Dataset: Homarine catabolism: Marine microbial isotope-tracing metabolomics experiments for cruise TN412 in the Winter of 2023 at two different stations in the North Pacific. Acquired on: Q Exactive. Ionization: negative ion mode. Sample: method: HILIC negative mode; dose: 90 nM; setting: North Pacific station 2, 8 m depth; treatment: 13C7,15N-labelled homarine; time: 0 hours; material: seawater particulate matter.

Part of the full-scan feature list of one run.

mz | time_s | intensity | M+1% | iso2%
167.020 | 661 | 1.0e5 | - | -
250.049 | 662 | 5.5e4 | - | -
338.966 | 662 | 5.3e4 | - | -
120.056 | 663 | 4.0e5 | - | -
90.009 | 663 | 2.6e5 | - | -
340.963 | 663 | 5.6e4 | - | -
112.998 | 664 | 1.1e5 | - | -
167.012 | 664 | 4.4e4 | - | -
144.991 | 666 | 4.5e4 | - | -
248.053 | 667 | 1.0e5 | - | -
329.483 | 667 | 5.3e4 | - | -
203.056 | 668 | 9.2e4 | - | -
123.948 | 668 | 5.7e4 | - | -
330.482 | 668 | 4.4e4 | - | -
195.976 | 671 | 2.0e5 | - | -
193.978 | 671 | 1.6e5 | - | -
87.971 | 672 | 2.8e5 | - | -
142.972 | 673 | 2.8e5 | - | -
140.975 | 673 | 2.7e5 | - | -
74.939 | 673 | 2.2e5 | - | -
89.968 | 673 | 1.9e5 | - | -
197.973 | 673 | 1.3e5 | - | -
144.969 | 673 | 9.4e4 | - | -
328.484 | 673 | 5.6e4 | - | -
303.980 | 673 | 5.4e4 | - | -
356.983 | 673 | 5.1e4 | - | -
246.982 | 673 | 4.4e4 | - | -
301.983 | 674 | 6.7e4 | - | -
125.945 | 674 | 6.1e4 | - | -
68.995 | 675 | 1.1e5 | - | -
62.984 | 675 | 4.6e4 | - | -
112.984 | 676 | 3.1e5 | - | -
126.903 | 676 | 2.9e5 | - | -
128.899 | 676 | 2.4e5 | - | -
96.921 | 676 | 2.1e5 | - | -
132.867 | 676 | 1.3e5 | - | -
208.934 | 676 | 1.2e5 | - | -
119.024 | 676 | 1.2e5 | - | -
134.864 | 676 | 1.2e5 | - | -
179.057 | 676 | 8.9e4 | - | -
166.833 | 676 | 8.9e4 | - | -
174.077 | 676 | 7.7e4 | - | -
72.992 | 676 | 6.9e4 | - | -
97.972 | 676 | 6.5e4 | - | -
213.089 | 676 | 6.3e4 | - | -
210.931 | 676 | 5.7e4 | - | -
193.073 | 676 | 5.3e4 | - | -
204.089 | 676 | 4.9e4 | - | -
286.106 | 676 | 2.0e5 | - | -
63.991 | 676 | 5.8e4 | - | -
184.007 | 677 | 2.1e5 | - | -
236.114 | 677 | 1.5e5 | - | -
288.103 | 677 | 6.8e4 | - | -
117.018 | 678 | 5.4e5 | - | -
148.863 | 678 | 3.1e5 | - | -
118.050 | 678 | 6.2e4 | - | -
92.959 | 679 | 5.0e5 | 14 | 38
114.919 | 679 | 2.1e5 | - | -
159.905 | 679 | 2.0e5 | - | -
188.879 | 679 | 1.3e5 | - | -
186.882 | 679 | 1.3e5 | - | -
168.916 | 679 | 1.2e5 | - | -
190.876 | 679 | 9.2e4 | - | -
182.929 | 679 | 7.3e4 | - | -
61.998 | 679 | 5.4e4 | - | -
84.989 | 679 | 4.8e4 | - | -
108.936 | 680 | 1.9e5 | - | -
88.003 | 680 | 1.4e5 | - | -
170.913 | 680 | 1.3e5 | - | -
74.961 | 680 | 5.2e4 | - | -
115.003 | 681 | 3.4e5 | - | -
174.828 | 681 | 1.5e5 | - | -
71.013 | 681 | 1.3e5 | - | -
110.933 | 681 | 5.8e4 | - | -
168.835 | 682 | 4.8e5 | - | -
61.001 | 682 | 1.3e5 | - | -
135.894 | 682 | 1.1e5 | - | -
150.949 | 682 | 1.0e5 | - | -
197.807 | 682 | 8.4e4 | - | -
176.825 | 682 | 7.1e4 | - | -
152.947 | 682 | 6.9e4 | - | -
151.950 | 682 | 5.2e4 | - | -
132.983 | 684 | 4.2e5 | - | -
115.039 | 684 | 9.9e4 | - | -
85.028 | 685 | 1.4e5 | - | -
61.036 | 685 | 6.4e4 | - | -
129.018 | 686 | 3.7e5 | - | -
255.233 | 686 | 1.4e5 | - | -
61.017 | 686 | 1.3e5 | - | -
141.000 | 687 | 6.0e4 | - | -
166.054 | 690 | 3.1e5 | - | -
243.099 | 691 | 1.2e5 | - | -
120.056 | 694 | 5.2e5 | 6 | -
82.040 | 694 | 4.4e5 | - | -
110.035 | 694 | 3.1e5 | - | -
111.055 | 694 | 2.0e5 | - | -
177.078 | 694 | 1.8e5 | - | -
189.078 | 694 | 1.8e5 | - | -
149.046 | 694 | 1.7e5 | - | -
88.039 | 694 | 1.7e5 | - | -
125.035 | 694 | 1.6e5 | - | -
95.975 | 694 | 1.4e5 | - | -
67.029 | 694 | 1.4e5 | - | -
108.056 | 694 | 1.3e5 | - | -
161.046 | 694 | 1.3e5 | - | -
161.083 | 694 | 1.2e5 | - | -
134.071 | 694 | 1.1e5 | - | -
104.024 | 694 | 8.3e4 | - | -
160.062 | 694 | 7.9e4 | - | -
154.061 | 694 | 7.5e4 | - | -
138.030 | 694 | 7.5e4 | - | -
193.073 | 694 | 6.5e4 | - | -
188.057 | 694 | 6.0e4 | - | -
107.037 | 694 | 6.0e4 | - | -
205.072 | 694 | 6.0e4 | - | -
188.094 | 694 | 5.6e4 | - | -
180.077 | 694 | 5.4e4 | - | -
171.138 | 694 | 5.4e4 | - | -
176.082 | 694 | 5.3e4 | - | -
159.030 | 694 | 4.9e4 | - | -
95.060 | 694 | 4.8e4 | - | -
94.040 | 694 | 4.5e4 | - | -
119.060 | 695 | 1.0e5 | - | -
162.078 | 695 | 7.5e4 | - | -
61.115 | 696 | 1.5e5 | - | -
156.000 | 696 | 5.8e4 | - | -
61.004 | 696 | 5.6e4 | - | -
152.970 | 697 | 5.0e4 | - | -
78.958 | 698 | 6.8e4 | - | -
171.006 | 699 | 3.9e5 | - | -
318.096 | 699 | 3.0e5 | 13 | -
76.987 | 699 | 2.5e5 | - | -
79.956 | 699 | 1.4e5 | - | -
148.062 | 699 | 5.4e4 | - | -
256.095 | 700 | 9.0e4 | - | -
71.013 | 701 | 3.8e5 | - | -
202.073 | 701 | 1.2e5 | - | -
197.021 | 701 | 9.8e4 | - | -
96.984 | 701 | 5.3e4 | - | -
207.953 | 701 | 5.0e4 | - | -
135.970 | 701 | 4.6e4 | - | -
200.057 | 701 | 4.6e4 | - | -
95.979 | 702 | 3.5e5 | - | -
134.960 | 702 | 1.7e5 | - | -
101.060 | 702 | 1.3e5 | - | -
210.931 | 702 | 6.7e4 | - | -
78.966 | 702 | 5.8e4 | - | -
167.057 | 702 | 5.0e4 | - | -
154.947 | 703 | 2.2e5 | - | -
96.976 | 703 | 2.2e5 | - | -
208.934 | 703 | 1.7e5 | - | -
194.905 | 703 | 1.6e5 | - | -
77.968 | 703 | 7.0e4 | - | -
173.957 | 703 | 5.2e4 | - | -
80.964 | 704 | 3.9e5 | - | -
138.019 | 704 | 6.1e4 | - | -
76.003 | 704 | 5.2e4 | - | -
183.067 | 704 | 9.8e4 | - | -
143.035 | 704 | 5.3e4 | - | -
61.001 | 705 | 2.9e5 | - | -
185.083 | 705 | 7.7e4 | - | -
61.027 | 705 | 6.3e4 | - | -
272.924 | 705 | 5.4e4 | - | -
101.023 | 706 | 1.1e5 | - | -
147.030 | 706 | 5.1e4 | - | -
238.949 | 708 | 4.7e4 | - | -
283.637 | 708 | 4.4e4 | - | -
117.018 | 709 | 1.3e5 | - | -
61.017 | 710 | 2.0e5 | - | -
211.037 | 711 | 1.2e5 | - | -
121.051 | 712 | 5.4e5 | - | -
96.969 | 712 | 4.4e5 | - | -
122.035 | 712 | 4.3e5 | - | -
111.019 | 712 | 1.5e5 | - | -
84.019 | 712 | 1.4e5 | - | -
140.046 | 712 | 1.3e5 | - | -
94.040 | 712 | 7.3e4 | - | -
178.062 | 712 | 5.9e4 | - | -
72.992 | 712 | 5.0e4 | - | -
94.956 | 712 | 4.9e4 | - | -
180.077 | 712 | 4.5e4 | - | -
172.976 | 713 | 1.0e5 | - | -
134.960 | 714 | 1.3e5 | - | -
237.089 | 714 | 4.6e4 | - | -
66.009 | 716 | 3.6e5 | - | -
280.104 | 716 | 7.4e4 | - | -
211.912 | 716 | 5.8e4 | - | -
127.050 | 717 | 7.6e4 | - | -
180.957 | 717 | 5.6e4 | - | -
178.073 | 717 | 5.0e4 | - | -
267.072 | 718 | 4.4e5 | 13 | -
145.061 | 718 | 2.5e5 | - | -
146.035 | 719 | 1.2e5 | - | -
239.105 | 719 | 4.7e4 | - | -
331.115 | 721 | 6.5e4 | - | -
61.017 | 722 | 4.3e5 | - | -
100.984 | 722 | 9.7e4 | - | -
122.035 | 722 | 3.5e5 | - | -
87.044 | 722 | 2.6e5 | - | -
96.056 | 722 | 1.5e5 | - | -
